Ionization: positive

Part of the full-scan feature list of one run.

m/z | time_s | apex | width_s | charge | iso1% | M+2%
704.577 | 266 | 7.5e5 | 41 | - | - | -
628.210 | 266 | 6.2e5 | 30 | - | - | -
646.220 | 266 | 6.1e5 | 22 | - | - | -
636.193 | 266 | 5.6e5 | 19 | 1 | 30 | -
126.101 | 268 | 7.1e5 | 28 | - | - | -
176.114 | 270 | 4.0e7 | 25 | 1 | 0 | -
166.086 | 270 | 3.1e7 | 24 | 1 | 10 | -
129.105 | 270 | 1.7e7 | 25 | - | - | -
120.081 | 270 | 9.6e6 | 25 | 1 | 7 | -
175.110 | 270 | 3.6e6 | 25 | - | - | -
172.106 | 270 | 1.8e6 | 24 | - | - | -
618.146 | 270 | 8.3e5 | 21 | 1 | 34 | -
454.134 | 270 | 7.9e5 | 28 | 1 | 29 | -
245.095 | 270 | 7.1e5 | 44 | - | - | -
475.050 | 270 | 6.5e5 | 36 | - | - | -
128.101 | 275 | 1.4e6 | 24 | - | - | -
586.200 | 275 | 9.7e5 | 28 | 1 | 15 | -
464.161 | 275 | 9.3e5 | 25 | 1 | 15 | -
576.173 | 276 | 8.3e5 | 30 | - | - | -
245.027 | 276 | 6.7e5 | 40 | - | - | -
148.060 | 279 | 2.5e6 | 25 | - | - | -
427.124 | 279 | 1.8e6 | 52 | - | - | -
428.120 | 281 | 7.5e6 | 52 | 1 | 15 | 4
410.109 | 281 | 2.7e6 | 67 | - | - | -
206.066 | 281 | 2.2e6 | 119 | - | - | -
409.113 | 281 | 7.4e5 | 62 | - | - | -
124.087 | 281 | 6.5e5 | 30 | - | - | -
148.061 | 291 | 2.8e6 | 46 | 1 | 7 | -
132.102 | 293 | 2.8e6 | 6 | - | - | -
426.104 | 294 | 1.6e6 | 6 | - | - | -
282.118 | 294 | 9.9e5 | 39 | - | - | -
222.097 | 294 | 5.7e5 | 6 | - | - | -
139.119 | 296 | 3.3e6 | 6 | - | - | -
433.075 | 296 | 1.6e6 | 63 | - | - | -
124.087 | 296 | 7.1e5 | 209 | - | - | -
132.102 | 297 | 1.3e7 | 6 | - | - | -
247.092 | 297 | 1.3e6 | 28 | 1 | 9 | -
139.119 | 299 | 6.7e6 | 4 | - | - | -
155.082 | 300 | 7.7e5 | 30 | 1 | 8 | -
173.092 | 302 | 2.3e7 | 21 | 1 | 8 | 1
132.102 | 303 | 2.1e7 | 6 | - | - | -
129.066 | 303 | 1.3e6 | 22 | - | - | -
542.189 | 305 | 2.5e6 | 43 | 1 | 21 | 7
111.055 | 305 | 1.2e6 | 22 | 1 | 7 | -
616.224 | 305 | 7.5e5 | 34 | 1 | 27 | -
524.178 | 306 | 1.2e6 | 51 | 1 | 24 | 5
549.206 | 306 | 7.7e5 | 46 | 1 | 19 | -
602.210 | 306 | 5.9e5 | 51 | - | - | -
541.192 | 306 | 5.5e5 | 33 | - | - | -
139.119 | 309 | 1.3e7 | 10 | - | - | -
132.102 | 311 | 2.5e7 | 9 | - | - | -
584.199 | 311 | 1.6e6 | 46 | 1 | 27 | -
308.097 | 311 | 7.4e5 | 45 | - | - | -
83.060 | 312 | 6.3e5 | 184 | - | - | -
139.119 | 314 | 1.3e7 | 9 | - | - | -
139.119 | 327 | 1.1e7 | 9 | - | - | -
204.123 | 329 | 2.0e6 | 27 | 1 | 10 | -
120.066 | 332 | 1.7e6 | 13 | - | - | -
86.096 | 335 | 7.3e6 | 36 | - | - | -
132.102 | 336 | 3.0e7 | 12 | - | - | -
173.056 | 338 | 6.0e6 | 37 | 1 | 7 | -
556.204 | 338 | 7.2e5 | 48 | - | - | -
190.082 | 338 | 6.7e5 | 31 | - | - | -
120.066 | 341 | 4.1e6 | 9 | - | - | -
156.072 | 344 | 2.4e6 | 6 | - | - | -
150.058 | 344 | 1.7e6 | 6 | - | - | -
263.076 | 344 | 1.0e6 | 34 | 1 | 13 | -
132.102 | 345 | 3.5e7 | 9 | 1 | 0 | 1
139.119 | 345 | 1.9e7 | 28 | 1 | 0 | -
86.096 | 345 | 8.3e6 | 21 | 1 | 5 | -
304.150 | 345 | 4.0e6 | 27 | 1 | 13 | -
162.076 | 345 | 3.6e6 | 36 | 1 | 8 | -
102.055 | 345 | 3.5e6 | 7 | - | - | -
133.105 | 345 | 2.5e6 | 58 | 1 | 3 | -
138.116 | 345 | 8.7e5 | 55 | - | - | -
92.110 | 347 | 3.4e6 | 34 | - | - | -
311.167 | 347 | 1.7e6 | 27 | - | - | -
289.091 | 347 | 8.3e5 | 34 | 1 | 11 | -
132.102 | 350 | 3.1e7 | 7 | - | - | -
148.060 | 350 | 9.7e5 | 21 | - | - | -
118.086 | 351 | 2.3e6 | 106 | - | - | -
231.108 | 351 | 9.1e5 | 24 | 1 | 9 | -
224.076 | 351 | 6.5e5 | 66 | - | - | -
120.066 | 353 | 1.2e7 | 7 | - | - | -
156.072 | 353 | 1.1e7 | 7 | - | - | -
205.082 | 353 | 1.2e6 | 99 | - | - | -
102.055 | 354 | 1.1e7 | 9 | - | - | -
144.982 | 354 | 2.7e6 | 36 | - | - | -
131.082 | 354 | 6.0e5 | 48 | - | - | -
292.113 | 355 | 3.7e6 | 19 | 1 | 10 | -
277.102 | 355 | 1.5e6 | 22 | 1 | 14 | -
322.106 | 355 | 7.6e5 | 16 | - | - | -
104.071 | 355 | 6.1e5 | 148 | - | - | -
195.038 | 355 | 5.5e5 | 34 | - | - | -
328.120 | 357 | 8.9e5 | 16 | - | - | -
109.063 | 358 | 7.8e5 | 24 | - | - | -
102.055 | 360 | 1.5e7 | 6 | - | - | -
150.058 | 360 | 1.1e7 | 13 | 1 | 7 | 6
205.097 | 360 | 4.8e6 | 22 | 1 | 14 | -
188.071 | 360 | 4.8e6 | 22 | 1 | 12 | -
158.068 | 360 | 9.7e5 | 24 | - | - | -
216.134 | 360 | 8.3e5 | 21 | - | - | -
192.050 | 360 | 6.6e5 | 22 | - | - | -
104.053 | 360 | 6.4e5 | 24 | - | - | -
512.142 | 360 | 6.0e5 | 43 | - | - | -
156.072 | 361 | 1.8e7 | 18 | - | - | -
138.049 | 361 | 5.3e6 | 25 | - | - | -
133.032 | 361 | 4.7e6 | 25 | 1 | 6 | 4
100.112 | 361 | 8.3e5 | 144 | - | - | -
199.108 | 361 | 6.2e5 | 22 | - | - | -
233.077 | 361 | 6.0e5 | 67 | - | - | -
155.069 | 363 | 8.5e5 | 24 | - | - | -
203.103 | 366 | 2.2e7 | 19 | 1 | 9 | 1
121.069 | 366 | 7.7e5 | 40 | - | - | -
530.152 | 369 | 9.3e5 | 43 | 1 | 18 | -
102.055 | 370 | 2.0e7 | 12 | 1 | 4 | -
120.066 | 370 | 1.7e7 | 22 | - | - | -
138.076 | 370 | 1.4e6 | 22 | - | - | -
222.097 | 370 | 1.0e6 | 34 | 1 | 12 | -
119.082 | 370 | 7.9e5 | 39 | - | - | -
138.076 | 375 | 1.2e6 | 23 | - | - | -
159.076 | 379 | 1.6e6 | 19 | 1 | 6 | -
141.066 | 379 | 1.2e6 | 19 | 1 | 7 | -
178.123 | 391 | 7.2e5 | 26 | 1 | 11 | -
102.128 | 399 | 9.8e5 | 26 | 1 | 7 | -
202.119 | 400 | 1.6e6 | 33 | 1 | 9 | -
158.154 | 402 | 5.7e5 | 30 | - | - | -
203.139 | 402 | 5.6e5 | 21 | 1 | 9 | -
132.102 | 403 | 3.2e6 | 23 | - | - | -
307.113 | 408 | 2.2e6 | 30 | 1 | 12 | 2
118.086 | 414 | 5.7e6 | 21 | 1 | 6 | -
124.100 | 414 | 3.3e6 | 20 | - | - | -
77.091 | 414 | 8.6e5 | 18 | - | - | -
122.084 | 417 | 3.6e6 | 6 | - | - | -
117.074 | 417 | 1.6e6 | 6 | - | - | -
70.065 | 418 | 1.2e6 | 6 | - | - | -
230.186 | 420 | 3.1e6 | 12 | 1 | 12 | -
88.112 | 421 | 1.7e6 | 15 | 1 | 7 | -
116.071 | 423 | 8.1e7 | 9 | 1 | 0 | -
288.118 | 423 | 7.3e5 | 31 | 1 | 13 | -
122.084 | 424 | 1.2e7 | 9 | - | - | -
241.154 | 427 | 7.9e5 | 21 | 1 | 12 | -
116.075 | 427 | 7.6e5 | 24 | 1 | 16 | -
70.065 | 429 | 2.4e6 | 21 | 1 | 5 | -
170.129 | 429 | 8.9e5 | 10 | 1 | 11 | -
261.071 | 429 | 8.8e5 | 57 | 1 | 10 | -
165.051 | 429 | 7.0e5 | 35 | 1 | 14 | 14
116.076 | 429 | 7.0e5 | 9 | - | - | -
116.066 | 429 | 6.8e5 | 25 | - | - | -
554.151 | 430 | 1.3e6 | 12 | 1 | 23 | -
479.081 | 430 | 1.1e6 | 19 | 1 | 16 | -
687.225 | 430 | 7.4e5 | 10 | 1 | 37 | 8
117.068 | 430 | 7.4e5 | 22 | - | - | -
75.075 | 430 | 6.7e5 | 22 | - | - | -
116.071 | 432 | 1.1e8 | 13 | 1 | 6 | -
122.084 | 432 | 1.6e7 | 13 | - | - | -
474.126 | 432 | 2.8e6 | 16 | 1 | 21 | 5
572.162 | 432 | 8.8e5 | 12 | 1 | 23 | -
438.104 | 432 | 8.1e5 | 15 | 1 | 17 | -
121.081 | 432 | 5.8e5 | 22 | - | - | -
456.115 | 433 | 2.2e6 | 15 | 1 | 17 | -
396.094 | 435 | 1.7e6 | 19 | 1 | 13 | -
473.129 | 435 | 6.3e5 | 16 | - | - | -
455.118 | 435 | 5.6e5 | 15 | - | - | -
139.050 | 436 | 1.2e6 | 12 | 1 | 6 | -
157.061 | 436 | 6.4e5 | 13 | 1 | 8 | -
462.124 | 438 | 2.3e6 | 13 | 1 | 20 | 4
364.087 | 438 | 1.7e6 | 10 | 1 | 14 | -
347.060 | 438 | 1.1e6 | 10 | 1 | 13 | -
405.113 | 438 | 5.6e5 | 13 | 1 | 22 | -
442.099 | 439 | 2.5e6 | 37 | - | - | -
234.097 | 439 | 1.8e6 | 16 | 1 | 8 | -
247.092 | 439 | 1.7e6 | 16 | 1 | 11 | -
424.089 | 439 | 7.0e5 | 51 | - | - | -
441.103 | 441 | 6.0e5 | 34 | - | - | -
192.108 | 445 | 1.6e7 | 15 | - | - | -
182.081 | 445 | 1.4e7 | 13 | 1 | 10 | 1
165.055 | 445 | 3.3e6 | 13 | 1 | 9 | -
136.076 | 445 | 3.2e6 | 13 | 1 | 8 | -
174.085 | 445 | 3.1e6 | 13 | - | - | -
145.100 | 445 | 2.7e6 | 15 | - | - | -
130.068 | 445 | 8.7e5 | 13 | - | - | -
123.044 | 445 | 6.2e5 | 13 | 1 | 10 | -
262.092 | 447 | 1.5e6 | 18 | 1 | 13 | -
191.105 | 447 | 1.2e6 | 12 | - | - | -
378.139 | 448 | 3.3e6 | 22 | 1 | 16 | 3
454.177 | 448 | 1.1e6 | 13 | 1 | 12 | -
444.149 | 448 | 1.0e6 | 12 | 1 | 20 | -
189.087 | 450 | 2.4e6 | 15 | 1 | 9 | -
263.076 | 453 | 9.4e6 | 24 | 1 | 12 | 2
245.065 | 453 | 2.5e6 | 21 | 1 | 11 | -
217.082 | 453 | 1.3e6 | 19 | 1 | 9 | -
285.058 | 453 | 8.1e5 | 19 | 1 | 10 | -
321.129 | 456 | 6.1e5 | 24 | - | - | -
162.113 | 457 | 8.3e6 | 15 | 1 | 8 | 1
206.102 | 457 | 1.6e6 | 15 | 1 | 9 | -
221.113 | 457 | 1.5e6 | 28 | 1 | 7 | -
230.027 | 459 | 3.9e6 | 26 | 1 | 6 | 2
89.034 | 460 | 3.7e6 | 17 | 1 | 2 | -
190.035 | 460 | 2.5e6 | 26 | - | - | -
